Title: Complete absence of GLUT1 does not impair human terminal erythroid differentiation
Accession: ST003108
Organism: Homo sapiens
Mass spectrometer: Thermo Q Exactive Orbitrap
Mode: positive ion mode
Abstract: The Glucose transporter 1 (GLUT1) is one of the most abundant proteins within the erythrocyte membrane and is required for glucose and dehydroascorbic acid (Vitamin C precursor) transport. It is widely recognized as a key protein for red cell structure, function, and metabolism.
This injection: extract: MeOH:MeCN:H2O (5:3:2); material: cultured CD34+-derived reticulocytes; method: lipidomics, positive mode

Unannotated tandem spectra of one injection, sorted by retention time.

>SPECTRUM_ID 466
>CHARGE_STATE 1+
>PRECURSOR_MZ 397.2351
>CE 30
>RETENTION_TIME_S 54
#mz	abundance
397.2336	60
267.1220	100
149.0594	25
107.0494	38
92.1026	51
59.0613	30

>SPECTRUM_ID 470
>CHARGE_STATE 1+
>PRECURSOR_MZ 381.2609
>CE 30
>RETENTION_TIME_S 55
#mz	abundance
381.2586	100
311.0205	23
239.8125	22
171.0633	30
151.1856	21
113.9596	20
92.1013	25
87.1156	21
70.9781	21

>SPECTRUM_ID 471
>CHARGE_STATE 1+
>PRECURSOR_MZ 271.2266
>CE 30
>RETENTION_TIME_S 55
#mz	abundance
94.5662	88
85.0652	100
74.6864	74
59.4899	77
50.8824	65
50.5961	82

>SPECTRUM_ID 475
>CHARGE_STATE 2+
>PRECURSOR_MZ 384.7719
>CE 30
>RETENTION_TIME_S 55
#mz	abundance
384.7722	100
334.7274	70
284.6836	32
237.6716	13
234.1772	33
202.1068	22
193.1395	18
184.1325	18
140.2704	11
123.1170	16
120.1997	12
102.0919	27
99.7858	12
93.9221	11
92.1024	13
62.5421	10
58.5529	10
58.5346	9
57.0707	11

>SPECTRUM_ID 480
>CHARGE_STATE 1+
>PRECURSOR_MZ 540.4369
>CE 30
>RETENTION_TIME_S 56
#mz	abundance
540.4337	100
377.7369	39
313.2491	69
239.2133	37
92.1035	62
81.0693	28
57.8897	25

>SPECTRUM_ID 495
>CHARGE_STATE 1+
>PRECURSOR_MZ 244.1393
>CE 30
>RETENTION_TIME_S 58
#mz	abundance
184.0818	9
179.0762	57
179.0406	8
161.0658	100
160.0455	19
142.0349	62
137.0294	29
124.0246	8
119.0191	95
101.0089	22

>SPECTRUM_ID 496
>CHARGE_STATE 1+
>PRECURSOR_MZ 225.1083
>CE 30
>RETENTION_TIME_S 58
#mz	abundance
179.0761	23
161.0657	38
160.0453	27
142.0349	100
137.0293	19
124.0244	12
119.0191	71
101.0088	20

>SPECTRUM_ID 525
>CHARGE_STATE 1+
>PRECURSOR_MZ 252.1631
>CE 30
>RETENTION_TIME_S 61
#mz	abundance
239.8757	70
221.4494	70
141.2941	63
112.0651	67
84.0813	100
83.5343	67
77.6897	57
53.2386	56

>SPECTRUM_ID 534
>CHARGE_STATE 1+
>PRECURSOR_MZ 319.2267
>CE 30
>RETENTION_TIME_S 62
#mz	abundance
319.2245	100
300.7573	48
274.9864	56
162.1210	53
157.9322	52
92.1042	66

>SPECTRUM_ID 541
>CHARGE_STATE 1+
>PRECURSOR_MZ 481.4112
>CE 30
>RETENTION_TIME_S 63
#mz	abundance
401.9825	11
136.1198	9
90.1063	14
59.0612	100

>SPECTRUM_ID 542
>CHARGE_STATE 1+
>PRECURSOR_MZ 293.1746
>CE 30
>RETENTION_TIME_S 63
#mz	abundance
293.1737	100
237.1135	11
233.2662	10
209.1172	14
144.1587	11
138.0732	10
117.0039	9
92.1026	16
90.9047	13
57.0707	13
56.9678	9

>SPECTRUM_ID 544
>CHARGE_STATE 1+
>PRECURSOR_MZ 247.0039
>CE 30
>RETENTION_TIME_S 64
#mz	abundance
121.0160	26
104.9925	100
92.1025	38
73.9676	22
68.9119	21

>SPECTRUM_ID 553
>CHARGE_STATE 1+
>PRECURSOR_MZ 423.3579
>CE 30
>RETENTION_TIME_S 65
#mz	abundance
371.2954	80
174.8358	58
172.1418	64
94.9586	59
92.1028	100

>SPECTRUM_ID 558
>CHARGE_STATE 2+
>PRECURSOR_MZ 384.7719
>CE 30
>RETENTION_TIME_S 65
#mz	abundance
655.3507	87
497.7274	74
490.4032	82
384.7696	88
292.8793	97
217.7487	66
181.7384	71
134.8890	62
102.0917	100
91.3881	76
85.7597	64
56.6182	56

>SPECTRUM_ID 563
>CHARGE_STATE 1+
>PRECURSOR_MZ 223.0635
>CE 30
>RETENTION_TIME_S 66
#mz	abundance
223.0637	100
209.0109	26
207.0323	20
149.0235	44
135.8493	19
102.9844	18
99.8945	17
92.1025	23
83.0300	19

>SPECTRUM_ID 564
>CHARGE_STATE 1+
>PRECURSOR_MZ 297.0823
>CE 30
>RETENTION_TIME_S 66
#mz	abundance
283.0294	47
281.0518	30
256.2625	18
239.1051	28
215.2383	18
210.1491	18
142.0268	20
91.0576	20
79.9405	16
61.8962	15
59.0612	100
56.9283	15

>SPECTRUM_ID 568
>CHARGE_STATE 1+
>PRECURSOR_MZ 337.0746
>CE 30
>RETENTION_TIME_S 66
#mz	abundance
297.7116	83
145.6073	74
119.6226	71
94.0347	66
92.1025	100
83.4979	70
74.3573	74
61.1253	75
56.8180	60

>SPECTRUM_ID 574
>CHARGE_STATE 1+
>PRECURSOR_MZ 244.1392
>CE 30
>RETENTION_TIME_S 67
#mz	abundance
184.0821	10
179.0762	40
161.0657	99
160.0453	18
143.0553	6
142.0348	66
137.0292	31
124.0246	9
119.0191	100
101.0087	26

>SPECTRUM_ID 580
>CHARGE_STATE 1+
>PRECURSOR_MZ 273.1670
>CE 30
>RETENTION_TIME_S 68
#mz	abundance
273.1660	100
144.9088	30
121.8319	31
85.0887	32

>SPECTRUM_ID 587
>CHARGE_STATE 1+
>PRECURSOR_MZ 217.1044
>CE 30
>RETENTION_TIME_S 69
#mz	abundance
217.1046	100
211.1350	6
194.0104	9
155.0710	8
152.8737	7
126.8873	8
92.1053	7
92.1007	9
51.9249	5
51.0394	5

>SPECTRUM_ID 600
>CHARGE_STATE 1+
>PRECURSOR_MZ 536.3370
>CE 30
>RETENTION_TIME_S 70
#mz	abundance
536.3353	100
491.4224	16
229.8015	13
120.0762	13
92.1047	19
92.0997	15
59.0845	12

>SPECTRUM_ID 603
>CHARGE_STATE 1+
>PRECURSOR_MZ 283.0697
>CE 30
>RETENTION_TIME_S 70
#mz	abundance
283.0696	100
265.7380	20
236.9928	21
207.1332	19
96.9059	17

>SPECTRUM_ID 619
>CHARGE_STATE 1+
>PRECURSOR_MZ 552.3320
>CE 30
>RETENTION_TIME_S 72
#mz	abundance
552.3279	100
416.6983	21
388.3005	19
113.9465	20
92.1040	26
58.0660	17

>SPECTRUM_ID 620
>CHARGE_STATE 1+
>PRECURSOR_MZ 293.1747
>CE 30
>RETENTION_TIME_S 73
#mz	abundance
293.1737	100
237.1120	13
209.1175	16
92.1046	17
92.0996	14
84.9935	11

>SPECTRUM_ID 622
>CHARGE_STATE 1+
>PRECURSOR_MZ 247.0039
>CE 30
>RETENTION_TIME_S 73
#mz	abundance
104.9926	100
100.3608	26
92.1012	72
90.6187	23

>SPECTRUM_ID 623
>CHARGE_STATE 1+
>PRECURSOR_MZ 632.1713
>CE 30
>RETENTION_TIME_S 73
#mz	abundance
632.1675	96
464.1459	62
417.7765	53
385.4340	65
342.3985	45
119.8482	65
92.1015	100
69.0997	43
53.8933	40

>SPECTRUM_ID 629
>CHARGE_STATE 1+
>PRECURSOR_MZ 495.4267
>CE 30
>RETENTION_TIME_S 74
#mz	abundance
59.0612	100

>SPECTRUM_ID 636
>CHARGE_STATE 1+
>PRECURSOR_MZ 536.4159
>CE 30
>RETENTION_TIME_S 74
#mz	abundance
415.1902	96
410.7782	93
222.9372	100
167.9674	90
141.8974	86
133.0859	91

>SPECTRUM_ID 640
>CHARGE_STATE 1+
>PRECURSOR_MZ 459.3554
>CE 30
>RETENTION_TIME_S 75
#mz	abundance
459.3550	100
398.1125	9
159.1969	8
92.1045	14
59.0612	16

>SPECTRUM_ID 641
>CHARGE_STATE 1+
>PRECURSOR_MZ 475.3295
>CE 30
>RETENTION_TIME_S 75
#mz	abundance
475.3288	100
184.8059	50
164.9288	42
117.0941	42
97.9335	50
92.1062	52
92.1012	84
56.0498	64

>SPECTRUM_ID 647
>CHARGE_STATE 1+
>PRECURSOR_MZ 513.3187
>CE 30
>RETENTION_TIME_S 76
#mz	abundance
513.3146	100
471.7968	36
424.1090	34
387.4182	33
210.2403	39
203.9693	35
71.0174	29
59.0612	32

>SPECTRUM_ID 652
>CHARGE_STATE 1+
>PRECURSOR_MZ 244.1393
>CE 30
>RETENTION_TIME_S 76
#mz	abundance
184.0816	6
179.0763	53
161.0657	100
160.0452	19
143.0553	4
142.0349	60
137.0292	25
124.0242	7
119.0191	88
101.0088	25

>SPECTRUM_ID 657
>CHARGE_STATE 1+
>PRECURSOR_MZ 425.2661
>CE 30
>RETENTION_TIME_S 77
#mz	abundance
425.2644	100
405.5469	26
402.5273	27
392.5370	25
192.8418	27
116.6751	30
108.1337	26
76.5954	23
73.8682	26
64.4538	23

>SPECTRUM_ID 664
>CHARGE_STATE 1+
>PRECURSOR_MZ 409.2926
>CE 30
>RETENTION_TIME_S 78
#mz	abundance
409.2918	100
256.1234	7
171.0624	8
110.8905	6
92.1027	10
52.0560	5

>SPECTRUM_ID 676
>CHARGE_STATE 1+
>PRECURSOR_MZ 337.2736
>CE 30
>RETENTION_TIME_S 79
#mz	abundance
337.2724	99
183.0676	40
101.8663	37
97.0920	43
95.0860	77
92.1059	50
92.1011	64
83.0861	56
81.0705	91
74.0734	43
69.0707	100
67.0550	48

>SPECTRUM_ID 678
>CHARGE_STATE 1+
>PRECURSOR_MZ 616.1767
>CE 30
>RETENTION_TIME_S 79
#mz	abundance
616.1711	100
557.1619	100
496.4431	39
399.4744	31
328.9742	31
319.8014	35
92.1038	67

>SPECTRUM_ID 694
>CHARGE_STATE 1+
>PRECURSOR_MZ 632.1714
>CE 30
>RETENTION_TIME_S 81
#mz	abundance
632.1688	100
573.1561	48
535.3260	24
341.9087	28
174.1169	25
92.1006	29

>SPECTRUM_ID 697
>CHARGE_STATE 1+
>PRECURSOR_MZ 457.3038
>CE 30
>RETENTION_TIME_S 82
#mz	abundance
144.7326	4
59.0612	100

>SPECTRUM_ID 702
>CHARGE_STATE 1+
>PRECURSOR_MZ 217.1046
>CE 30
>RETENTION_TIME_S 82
#mz	abundance
217.1049	100
194.0099	19
134.0349	11
50.9938	7

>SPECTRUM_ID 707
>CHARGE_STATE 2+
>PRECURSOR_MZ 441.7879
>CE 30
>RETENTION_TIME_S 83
#mz	abundance
839.5712	13
660.3127	12
628.4124	14
485.2808	17
441.7863	43
363.2589	13
357.1722	12
334.7271	61
284.1839	15
234.1772	16
216.1232	21
202.1075	27
123.1170	35
121.5060	11
102.0918	100
92.1032	16
84.0817	17
81.0705	14
74.9126	12
72.7951	11
65.5416	11
63.6884	9

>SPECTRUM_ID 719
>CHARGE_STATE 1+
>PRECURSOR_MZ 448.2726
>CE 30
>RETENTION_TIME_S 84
#mz	abundance
350.3057	100
314.1540	30
139.1054	27
92.1039	49
69.0704	31

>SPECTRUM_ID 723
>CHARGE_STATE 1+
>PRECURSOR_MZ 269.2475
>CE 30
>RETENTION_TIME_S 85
#mz	abundance
261.8468	4
250.8955	4
228.2906	5
228.2684	100
164.1997	4
136.9641	4
135.1168	6
104.9926	11
92.1050	4
71.0861	5

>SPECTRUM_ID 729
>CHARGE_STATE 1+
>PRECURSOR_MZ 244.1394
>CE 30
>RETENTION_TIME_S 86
#mz	abundance
184.0818	8
179.0762	57
161.0658	100
160.0455	19
142.0349	75
137.0294	33
124.0246	7
119.0191	100
101.0088	26

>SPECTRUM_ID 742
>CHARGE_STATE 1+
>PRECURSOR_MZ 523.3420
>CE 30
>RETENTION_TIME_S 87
#mz	abundance
523.3414	96
467.2775	100
416.8831	34
335.0224	30
92.1044	43
74.0519	25
67.0154	28
63.9162	26

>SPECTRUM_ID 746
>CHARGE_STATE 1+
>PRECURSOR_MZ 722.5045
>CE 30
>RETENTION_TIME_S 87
#mz	abundance
184.0731	100
162.9456	82
89.0607	85
55.9477	76

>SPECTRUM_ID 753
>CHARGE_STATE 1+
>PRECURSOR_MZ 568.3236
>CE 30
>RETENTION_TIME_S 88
#mz	abundance
427.3051	100
349.3081	19
262.7733	18
204.1891	18
184.0729	85
92.1054	57

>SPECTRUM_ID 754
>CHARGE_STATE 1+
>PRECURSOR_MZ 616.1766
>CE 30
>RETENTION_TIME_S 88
#mz	abundance
616.1718	100
557.1614	86
454.0382	39
296.1833	44
223.8003	41
201.2083	45
161.8388	37
92.1049	56
61.9308	32
51.9652	34

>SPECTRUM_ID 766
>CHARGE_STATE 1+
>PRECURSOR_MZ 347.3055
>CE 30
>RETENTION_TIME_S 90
#mz	abundance
347.3058	100
343.8989	9
156.1839	10
96.0046	9
92.1015	11

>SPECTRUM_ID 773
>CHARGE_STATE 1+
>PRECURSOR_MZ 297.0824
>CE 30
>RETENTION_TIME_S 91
#mz	abundance
283.0301	100
281.0510	40
266.9977	23
256.2633	18
225.0418	20
179.1741	12
106.8537	14
91.0580	16
63.0913	9
59.0612	20

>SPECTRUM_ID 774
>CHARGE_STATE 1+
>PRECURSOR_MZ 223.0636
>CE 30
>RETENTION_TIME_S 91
#mz	abundance
223.0635	100
149.0243	57
144.1706	26
92.1032	47
64.8932	23

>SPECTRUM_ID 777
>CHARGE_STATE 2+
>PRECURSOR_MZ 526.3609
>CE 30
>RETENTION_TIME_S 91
#mz	abundance
526.3588	32
385.2733	100
331.3593	7
308.1307	7
299.1631	11
251.1641	10
209.1171	36
202.1076	7
135.0804	22
131.4857	6
131.0853	9
102.0919	35
95.0860	12
93.0703	12
92.1027	22
91.0548	8
89.4142	6
79.0945	6
79.0548	11

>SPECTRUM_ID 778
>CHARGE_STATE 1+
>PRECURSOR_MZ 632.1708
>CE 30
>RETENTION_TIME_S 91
#mz	abundance
632.1700	100
532.5776	48
199.1508	34
102.0773	37
92.1040	65
56.0034	27
50.9513	28

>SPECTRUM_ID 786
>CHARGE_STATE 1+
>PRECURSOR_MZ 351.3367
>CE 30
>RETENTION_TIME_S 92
#mz	abundance
351.3369	100
139.0851	3
138.4219	3
111.5167	4
102.3239	3
98.4799	3
92.1031	10
81.8411	3
69.8403	3
63.1314	3
55.3911	3
54.1266	3
50.5483	3

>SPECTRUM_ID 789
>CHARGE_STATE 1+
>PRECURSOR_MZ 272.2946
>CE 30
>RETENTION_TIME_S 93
#mz	abundance
272.2941	100
92.1031	8
77.9443	4
71.0862	4

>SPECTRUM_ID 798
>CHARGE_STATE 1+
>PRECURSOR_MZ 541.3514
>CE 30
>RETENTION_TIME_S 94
#mz	abundance
471.4233	64
143.9949	51
119.9031	55
118.8980	62
97.0654	55
92.1062	58
92.1013	100
59.0612	73
57.0707	69

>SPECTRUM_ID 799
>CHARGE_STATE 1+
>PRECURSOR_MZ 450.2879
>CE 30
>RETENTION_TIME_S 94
#mz	abundance
431.4063	19
425.9027	21
165.1622	18
92.1017	100
84.9714	20
53.9507	14

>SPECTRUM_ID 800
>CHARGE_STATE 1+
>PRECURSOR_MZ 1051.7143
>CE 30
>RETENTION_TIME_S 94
#mz	abundance
1051.7018	100
860.2579	45
184.1698	81
123.1160	43

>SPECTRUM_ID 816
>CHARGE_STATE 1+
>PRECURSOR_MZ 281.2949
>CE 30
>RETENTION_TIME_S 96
#mz	abundance
281.2947	100
281.2447	1

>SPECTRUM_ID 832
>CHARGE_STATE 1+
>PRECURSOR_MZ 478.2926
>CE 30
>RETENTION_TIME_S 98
#mz	abundance
337.2736	9
251.1640	25
209.1170	100
135.0803	42
104.1073	7
102.0249	7
92.1069	7
92.1016	17

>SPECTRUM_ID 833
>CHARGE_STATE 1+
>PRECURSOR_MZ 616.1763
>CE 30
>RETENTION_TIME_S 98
#mz	abundance
616.1747	100
574.5902	34
557.1608	70
453.8391	29
336.6835	35
222.8914	27
97.1036	27
92.1044	61
92.0988	32
54.0417	26
51.9496	23

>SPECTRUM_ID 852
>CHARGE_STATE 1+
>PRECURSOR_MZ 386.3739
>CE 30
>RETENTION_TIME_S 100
#mz	abundance
328.3206	100
251.0223	5
92.1056	11
92.1006	12

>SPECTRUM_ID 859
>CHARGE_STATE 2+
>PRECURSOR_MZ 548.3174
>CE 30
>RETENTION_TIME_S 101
#mz	abundance
726.6370	22
545.8116	20
259.5465	18
184.0735	100
156.0168	20
151.5962	19
120.6496	15
113.8189	17
94.1887	16
92.1040	30

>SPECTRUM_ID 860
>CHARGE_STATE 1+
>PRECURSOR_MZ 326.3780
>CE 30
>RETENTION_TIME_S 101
#mz	abundance
326.3778	100
186.2212	3
